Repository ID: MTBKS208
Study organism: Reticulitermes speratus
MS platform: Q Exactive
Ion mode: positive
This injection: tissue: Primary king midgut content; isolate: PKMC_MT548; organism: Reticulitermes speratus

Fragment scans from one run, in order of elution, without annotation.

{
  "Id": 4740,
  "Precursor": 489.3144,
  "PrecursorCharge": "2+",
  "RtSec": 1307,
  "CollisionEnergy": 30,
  "mass": [87.045, 89.060, 91.596, 102.068, 124.081, 133.086, 149.117, 155.099, 177.112, 221.138],
  "I": [17, 100, 7, 13, 11, 80, 10, 11, 24, 9]
}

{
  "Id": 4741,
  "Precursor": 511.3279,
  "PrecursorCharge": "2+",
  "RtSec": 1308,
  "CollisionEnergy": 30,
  "mass": [87.045, 89.061, 91.592, 102.068, 133.086, 177.113, 199.127, 221.140, 533.126, 639.559],
  "I": [13, 100, 26, 13, 87, 27, 8, 8, 7, 8]
}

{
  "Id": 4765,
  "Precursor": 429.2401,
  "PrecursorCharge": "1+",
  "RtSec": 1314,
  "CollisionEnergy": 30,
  "mass": [61.537, 72.423, 78.357, 80.371, 83.236, 90.977, 91.595, 138.211, 251.065, 327.081],
  "I": [47, 46, 45, 46, 45, 100, 80, 46, 57, 64]
}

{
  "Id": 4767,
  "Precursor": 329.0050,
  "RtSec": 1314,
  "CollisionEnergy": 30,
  "mass": [90.977, 98.985, 159.042, 174.992, 184.970, 227.016, 264.873],
  "I": [5, 100, 9, 9, 24, 6, 4]
}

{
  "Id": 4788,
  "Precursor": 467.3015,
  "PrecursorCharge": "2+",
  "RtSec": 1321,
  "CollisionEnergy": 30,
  "mass": [73.029, 80.055, 87.045, 89.061, 91.591, 102.068, 124.081, 133.086, 149.117, 177.112],
  "I": [9, 13, 12, 100, 9, 14, 10, 83, 7, 35]
}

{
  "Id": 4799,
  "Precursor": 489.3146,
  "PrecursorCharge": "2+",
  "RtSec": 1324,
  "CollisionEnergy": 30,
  "mass": [73.029, 80.055, 87.045, 89.061, 91.594, 102.068, 133.086, 149.118, 155.100, 177.113],
  "I": [8, 14, 15, 100, 8, 18, 81, 8, 8, 30]
}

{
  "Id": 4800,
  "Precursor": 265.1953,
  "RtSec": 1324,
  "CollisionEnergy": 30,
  "mass": [78.998, 84.960, 97.008, 102.971, 127.073, 139.056, 139.073, 145.018, 149.024, 163.028],
  "I": [14, 60, 100, 13, 47, 22, 60, 11, 10, 35]
}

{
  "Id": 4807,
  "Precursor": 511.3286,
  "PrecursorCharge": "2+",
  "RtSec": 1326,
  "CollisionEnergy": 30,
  "mass": [73.029, 80.055, 87.045, 89.061, 91.592, 102.068, 115.075, 133.086, 149.118, 177.113],
  "I": [9, 12, 19, 100, 28, 10, 7, 62, 10, 25]
}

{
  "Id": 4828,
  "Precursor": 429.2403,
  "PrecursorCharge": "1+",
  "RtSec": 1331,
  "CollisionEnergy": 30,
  "mass": [58.982, 90.977, 120.905, 243.117, 327.079],
  "I": [52, 68, 55, 63, 100]
}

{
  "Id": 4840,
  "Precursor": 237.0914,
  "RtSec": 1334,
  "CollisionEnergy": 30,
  "mass": [97.008, 106.993, 111.985, 125.003, 130.980, 134.987, 149.024, 152.998, 167.049, 177.034],
  "I": [34, 51, 15, 100, 12, 35, 18, 72, 16, 14]
}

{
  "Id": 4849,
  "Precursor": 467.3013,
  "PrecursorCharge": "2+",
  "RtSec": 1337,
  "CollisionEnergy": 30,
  "mass": [73.029, 87.045, 89.061, 91.591, 102.068, 124.081, 133.086, 149.118, 155.100, 177.112],
  "I": [10, 15, 100, 9, 13, 14, 91, 8, 11, 30]
}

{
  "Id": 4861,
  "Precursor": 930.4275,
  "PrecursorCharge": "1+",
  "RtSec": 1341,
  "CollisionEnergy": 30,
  "mass": [111.926, 119.086, 120.020, 289.947, 336.373, 602.102, 649.214, 689.239, 807.316, 885.370],
  "I": [17, 100, 16, 17, 18, 20, 40, 36, 29, 25]
}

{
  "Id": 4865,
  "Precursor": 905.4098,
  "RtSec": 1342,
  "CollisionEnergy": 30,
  "mass": [91.055, 119.086, 120.089, 650.215, 651.215, 691.249, 769.294, 809.327, 887.372, 888.368],
  "I": [25, 100, 44, 12, 13, 21, 17, 10, 10, 12]
}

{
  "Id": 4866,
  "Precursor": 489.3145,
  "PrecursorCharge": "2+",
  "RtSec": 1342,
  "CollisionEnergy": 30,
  "mass": [73.029, 80.055, 87.045, 89.061, 91.595, 102.068, 133.086, 155.099, 177.112, 221.139],
  "I": [11, 10, 15, 100, 9, 12, 80, 9, 33, 10]
}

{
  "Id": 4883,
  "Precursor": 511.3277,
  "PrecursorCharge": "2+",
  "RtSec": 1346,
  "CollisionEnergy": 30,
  "mass": [73.029, 87.045, 89.061, 91.593, 102.068, 124.081, 133.086, 177.113, 283.174, 646.591],
  "I": [17, 12, 100, 11, 11, 8, 83, 28, 11, 11]
}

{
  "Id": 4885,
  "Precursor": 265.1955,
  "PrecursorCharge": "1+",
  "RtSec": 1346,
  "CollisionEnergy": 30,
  "mass": [59.050, 78.998, 84.961, 97.008, 102.971, 127.073, 139.055, 139.073, 145.018, 163.028],
  "I": [14, 14, 61, 100, 14, 62, 28, 67, 16, 38]
}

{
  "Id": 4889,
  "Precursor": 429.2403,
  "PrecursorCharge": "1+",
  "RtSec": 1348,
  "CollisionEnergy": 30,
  "mass": [90.977, 96.981, 108.076, 169.822, 185.866, 245.107],
  "I": [97, 100, 82, 83, 79, 90]
}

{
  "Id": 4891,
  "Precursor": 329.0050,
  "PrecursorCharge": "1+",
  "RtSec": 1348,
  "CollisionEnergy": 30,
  "mass": [98.985, 159.042, 174.992, 176.990, 184.970, 227.016],
  "I": [100, 7, 8, 5, 26, 5]
}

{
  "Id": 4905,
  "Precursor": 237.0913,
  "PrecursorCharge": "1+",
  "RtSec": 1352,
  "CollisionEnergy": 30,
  "mass": [97.008, 106.993, 111.985, 125.003, 134.987, 149.024, 152.998, 167.050, 177.034, 195.045],
  "I": [35, 54, 12, 100, 34, 19, 76, 21, 15, 15]
}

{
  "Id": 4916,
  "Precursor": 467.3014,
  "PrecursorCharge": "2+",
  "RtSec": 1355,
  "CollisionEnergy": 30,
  "mass": [73.029, 80.055, 87.045, 89.061, 91.593, 102.068, 124.081, 133.086, 155.099, 177.112],
  "I": [11, 9, 10, 100, 11, 10, 8, 80, 7, 30]
}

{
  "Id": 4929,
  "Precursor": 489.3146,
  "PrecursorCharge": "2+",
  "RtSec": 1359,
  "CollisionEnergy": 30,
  "mass": [73.029, 80.055, 87.045, 89.061, 91.591, 102.068, 124.081, 133.086, 177.112, 221.139],
  "I": [10, 9, 12, 100, 10, 18, 10, 70, 37, 11]
}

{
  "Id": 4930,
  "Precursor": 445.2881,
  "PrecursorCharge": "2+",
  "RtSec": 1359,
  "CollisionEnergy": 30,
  "mass": [73.029, 80.055, 87.044, 89.061, 91.591, 102.068, 133.086, 177.112, 221.141, 359.028],
  "I": [10, 13, 12, 100, 12, 13, 73, 22, 7, 7]
}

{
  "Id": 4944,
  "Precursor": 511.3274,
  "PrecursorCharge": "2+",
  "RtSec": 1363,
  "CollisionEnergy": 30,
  "mass": [73.029, 87.045, 89.061, 91.592, 102.068, 124.081, 133.086, 175.099, 177.113, 703.145],
  "I": [12, 13, 100, 13, 13, 11, 80, 9, 28, 10]
}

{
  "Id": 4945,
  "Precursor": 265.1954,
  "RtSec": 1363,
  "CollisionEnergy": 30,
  "mass": [84.961, 97.008, 102.971, 127.073, 139.055, 139.073, 145.017, 149.024, 163.028, 181.102],
  "I": [60, 100, 18, 54, 32, 58, 12, 12, 42, 11]
}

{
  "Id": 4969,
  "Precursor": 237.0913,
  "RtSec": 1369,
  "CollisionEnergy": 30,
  "mass": [97.008, 106.993, 111.985, 125.003, 134.987, 149.024, 152.998, 167.050, 177.034, 195.045],
  "I": [34, 55, 12, 100, 34, 17, 79, 23, 14, 12]
}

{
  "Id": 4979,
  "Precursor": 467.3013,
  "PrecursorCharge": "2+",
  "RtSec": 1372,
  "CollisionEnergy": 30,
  "mass": [73.029, 80.055, 87.045, 89.061, 102.068, 124.082, 133.086, 149.117, 177.113, 221.140],
  "I": [11, 15, 13, 100, 14, 13, 92, 12, 28, 9]
}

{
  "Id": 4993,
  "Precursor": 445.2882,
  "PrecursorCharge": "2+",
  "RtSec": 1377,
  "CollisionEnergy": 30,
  "mass": [73.029, 80.055, 87.045, 89.061, 91.594, 102.068, 133.086, 177.113, 221.139, 359.028],
  "I": [8, 14, 13, 100, 14, 12, 67, 27, 9, 8]
}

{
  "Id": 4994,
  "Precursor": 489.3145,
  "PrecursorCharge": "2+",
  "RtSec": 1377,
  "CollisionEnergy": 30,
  "mass": [73.029, 80.055, 87.045, 89.061, 91.593, 102.068, 124.081, 133.086, 149.118, 177.113],
  "I": [7, 10, 15, 100, 13, 14, 7, 77, 7, 26]
}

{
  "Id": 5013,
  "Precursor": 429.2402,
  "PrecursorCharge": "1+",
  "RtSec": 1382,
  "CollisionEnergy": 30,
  "mass": [58.592, 61.642, 68.558, 86.621, 86.640, 91.595, 115.280, 116.440],
  "I": [28, 26, 29, 34, 33, 100, 33, 33]
}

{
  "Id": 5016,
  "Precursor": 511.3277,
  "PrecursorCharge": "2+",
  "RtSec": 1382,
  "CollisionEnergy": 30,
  "mass": [73.029, 80.055, 87.045, 89.061, 91.590, 91.597, 102.068, 124.081, 133.086, 177.113],
  "I": [10, 15, 14, 100, 22, 10, 10, 14, 83, 28]
}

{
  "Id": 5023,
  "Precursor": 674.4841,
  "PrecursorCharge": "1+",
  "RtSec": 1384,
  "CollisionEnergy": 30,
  "mass": [85.027, 125.096, 157.086, 175.097, 213.113, 227.128, 383.207],
  "I": [52, 58, 47, 70, 98, 100, 64]
}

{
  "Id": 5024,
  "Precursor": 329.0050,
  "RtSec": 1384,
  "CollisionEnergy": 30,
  "mass": [90.977, 98.985, 159.042, 174.993, 176.989, 184.970, 227.017],
  "I": [5, 100, 10, 12, 5, 27, 7]
}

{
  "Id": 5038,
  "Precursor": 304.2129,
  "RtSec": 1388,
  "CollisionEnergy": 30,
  "mass": [69.071, 111.117, 112.121, 199.170],
  "I": [30, 100, 8, 7]
}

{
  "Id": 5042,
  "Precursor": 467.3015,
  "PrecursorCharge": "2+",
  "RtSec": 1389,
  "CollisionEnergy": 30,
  "mass": [73.029, 80.055, 87.045, 89.061, 102.068, 133.086, 146.094, 155.099, 177.112, 221.139],
  "I": [10, 16, 13, 100, 14, 76, 7, 7, 25, 7]
}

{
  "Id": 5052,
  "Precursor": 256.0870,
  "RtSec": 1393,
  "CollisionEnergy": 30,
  "mass": [128.951, 130.979, 131.974, 146.961, 156.010, 163.976, 174.021, 186.992, 216.068, 239.202],
  "I": [100, 70, 40, 48, 53, 58, 73, 52, 45, 41]
}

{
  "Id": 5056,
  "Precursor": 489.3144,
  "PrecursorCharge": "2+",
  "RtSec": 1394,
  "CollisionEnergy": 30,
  "mass": [73.029, 80.055, 87.045, 89.061, 91.595, 102.068, 124.081, 133.086, 177.112, 221.140],
  "I": [8, 7, 16, 100, 11, 11, 7, 74, 27, 7]
}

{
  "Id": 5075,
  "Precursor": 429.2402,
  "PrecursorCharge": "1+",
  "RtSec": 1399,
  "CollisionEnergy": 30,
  "mass": [63.825, 70.350, 70.437, 73.574, 90.977, 91.592, 102.044, 227.329, 327.078],
  "I": [29, 29, 37, 29, 49, 100, 31, 32, 36]
}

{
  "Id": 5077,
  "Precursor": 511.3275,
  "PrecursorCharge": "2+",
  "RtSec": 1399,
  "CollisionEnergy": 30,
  "mass": [73.029, 87.045, 89.061, 91.595, 102.068, 133.086, 149.117, 177.113, 635.059, 840.220],
  "I": [8, 18, 100, 12, 18, 85, 8, 19, 10, 7]
}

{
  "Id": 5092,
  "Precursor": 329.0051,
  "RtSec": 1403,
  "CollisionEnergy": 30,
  "mass": [98.985, 159.042, 174.993, 184.970, 227.017],
  "I": [100, 10, 9, 20, 5]
}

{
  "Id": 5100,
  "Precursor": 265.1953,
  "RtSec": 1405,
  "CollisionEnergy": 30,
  "mass": [78.998, 84.961, 90.978, 97.008, 102.971, 127.073, 139.056, 139.073, 145.017, 163.028],
  "I": [15, 72, 12, 100, 13, 69, 25, 63, 14, 52]
}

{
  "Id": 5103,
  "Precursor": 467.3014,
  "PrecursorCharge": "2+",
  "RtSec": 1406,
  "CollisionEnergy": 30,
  "mass": [73.029, 80.055, 87.045, 89.060, 91.592, 102.068, 124.081, 133.086, 149.117, 177.112],
  "I": [9, 13, 9, 100, 9, 14, 11, 79, 10, 27]
}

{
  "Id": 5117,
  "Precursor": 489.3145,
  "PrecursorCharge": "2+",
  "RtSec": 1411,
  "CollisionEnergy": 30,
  "mass": [73.029, 87.045, 89.061, 102.068, 124.081, 133.086, 134.090, 149.118, 177.113, 221.140],
  "I": [13, 14, 100, 12, 9, 67, 7, 9, 27, 7]
}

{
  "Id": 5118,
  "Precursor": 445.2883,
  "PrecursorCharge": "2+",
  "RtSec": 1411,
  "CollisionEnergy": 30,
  "mass": [73.029, 80.055, 87.045, 89.060, 91.591, 102.068, 124.081, 133.086, 177.112, 221.139],
  "I": [9, 8, 8, 100, 11, 11, 9, 69, 28, 8]
}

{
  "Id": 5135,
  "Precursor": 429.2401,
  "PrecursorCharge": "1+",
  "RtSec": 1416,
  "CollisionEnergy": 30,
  "mass": [78.079, 90.977, 113.059, 235.251, 246.080],
  "I": [74, 100, 84, 94, 93]
}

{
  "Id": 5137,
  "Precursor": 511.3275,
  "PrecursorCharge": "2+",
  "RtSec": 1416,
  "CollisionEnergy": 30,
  "mass": [87.045, 89.060, 91.594, 102.068, 124.081, 131.071, 133.086, 177.113, 653.616, 700.302],
  "I": [22, 100, 14, 10, 12, 11, 89, 31, 10, 11]
}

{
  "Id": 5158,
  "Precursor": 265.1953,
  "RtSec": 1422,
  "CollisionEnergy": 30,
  "mass": [78.998, 84.961, 97.008, 102.971, 127.073, 139.055, 139.073, 145.017, 149.024, 163.028],
  "I": [11, 65, 100, 16, 57, 26, 59, 13, 15, 42]
}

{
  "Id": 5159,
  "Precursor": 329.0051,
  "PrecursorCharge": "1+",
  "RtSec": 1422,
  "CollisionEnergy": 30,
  "mass": [98.985, 159.042, 174.993, 184.970, 227.017],
  "I": [100, 10, 8, 25, 6]
}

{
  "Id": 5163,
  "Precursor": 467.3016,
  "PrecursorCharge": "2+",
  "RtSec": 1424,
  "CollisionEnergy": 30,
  "mass": [73.029, 80.055, 87.045, 89.061, 91.591, 102.068, 124.081, 133.086, 155.100, 177.112],
  "I": [11, 12, 14, 100, 9, 14, 9, 80, 10, 29]
}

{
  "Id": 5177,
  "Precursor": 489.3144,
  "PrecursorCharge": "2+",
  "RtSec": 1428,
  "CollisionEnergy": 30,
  "mass": [73.029, 80.055, 87.045, 89.061, 91.590, 102.068, 124.081, 133.086, 177.113, 221.139],
  "I": [9, 8, 14, 100, 8, 13, 10, 82, 35, 11]
}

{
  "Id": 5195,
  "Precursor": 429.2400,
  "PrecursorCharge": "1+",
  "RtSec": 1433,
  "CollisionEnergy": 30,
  "mass": [57.935, 90.977, 96.088, 109.102, 205.820],
  "I": [48, 100, 45, 45, 53]
}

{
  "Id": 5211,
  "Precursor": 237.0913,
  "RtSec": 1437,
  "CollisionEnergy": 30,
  "mass": [97.008, 106.993, 111.985, 125.003, 134.987, 149.024, 152.998, 167.050, 177.034, 195.045],
  "I": [34, 59, 11, 100, 33, 23, 80, 25, 15, 13]
}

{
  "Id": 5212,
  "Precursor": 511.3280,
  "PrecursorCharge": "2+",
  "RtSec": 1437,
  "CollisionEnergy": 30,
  "mass": [73.029, 80.055, 87.045, 89.061, 91.590, 91.596, 102.068, 124.081, 133.086, 177.113],
  "I": [14, 11, 12, 100, 19, 10, 10, 10, 77, 38]
}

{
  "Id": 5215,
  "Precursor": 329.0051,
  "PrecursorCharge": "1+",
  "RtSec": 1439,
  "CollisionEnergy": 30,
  "mass": [98.985, 159.042, 174.992, 184.970, 227.016],
  "I": [100, 8, 9, 26, 5]
}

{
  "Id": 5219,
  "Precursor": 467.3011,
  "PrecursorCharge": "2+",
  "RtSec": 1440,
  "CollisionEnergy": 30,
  "mass": [73.029, 80.055, 87.045, 89.061, 91.595, 102.068, 124.081, 133.086, 149.118, 177.112],
  "I": [11, 9, 11, 100, 10, 15, 9, 79, 7, 28]
}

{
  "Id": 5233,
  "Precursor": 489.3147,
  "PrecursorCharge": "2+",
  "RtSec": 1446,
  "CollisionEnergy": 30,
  "mass": [73.029, 80.055, 87.045, 89.060, 91.592, 102.068, 131.071, 133.086, 134.089, 177.113],
  "I": [8, 11, 15, 100, 13, 11, 8, 90, 9, 26]
}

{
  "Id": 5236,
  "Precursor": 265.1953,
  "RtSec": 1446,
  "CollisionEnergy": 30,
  "mass": [84.960, 97.008, 102.971, 127.073, 139.056, 139.073, 145.018, 163.028, 181.102, 205.075],
  "I": [70, 100, 19, 53, 26, 55, 19, 46, 12, 14]
}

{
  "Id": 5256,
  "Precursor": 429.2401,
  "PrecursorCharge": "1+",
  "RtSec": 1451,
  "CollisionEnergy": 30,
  "mass": [56.020, 67.098, 90.977, 326.996],
  "I": [75, 89, 100, 83]
}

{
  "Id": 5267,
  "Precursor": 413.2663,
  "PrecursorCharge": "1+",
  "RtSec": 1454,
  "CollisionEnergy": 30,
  "mass": [91.590, 91.595, 230.359, 251.005, 269.014, 413.264],
  "I": [51, 93, 42, 76, 100, 75]
}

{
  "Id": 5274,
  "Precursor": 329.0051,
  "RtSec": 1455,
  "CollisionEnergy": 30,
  "mass": [98.985, 159.042, 174.993, 176.989, 184.970, 227.017],
  "I": [100, 6, 9, 5, 23, 6]
}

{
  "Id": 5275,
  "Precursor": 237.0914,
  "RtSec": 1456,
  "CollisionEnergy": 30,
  "mass": [97.008, 106.993, 111.985, 125.003, 134.987, 149.024, 152.998, 167.050, 177.033, 195.044],
  "I": [35, 50, 14, 100, 38, 18, 82, 23, 14, 18]
}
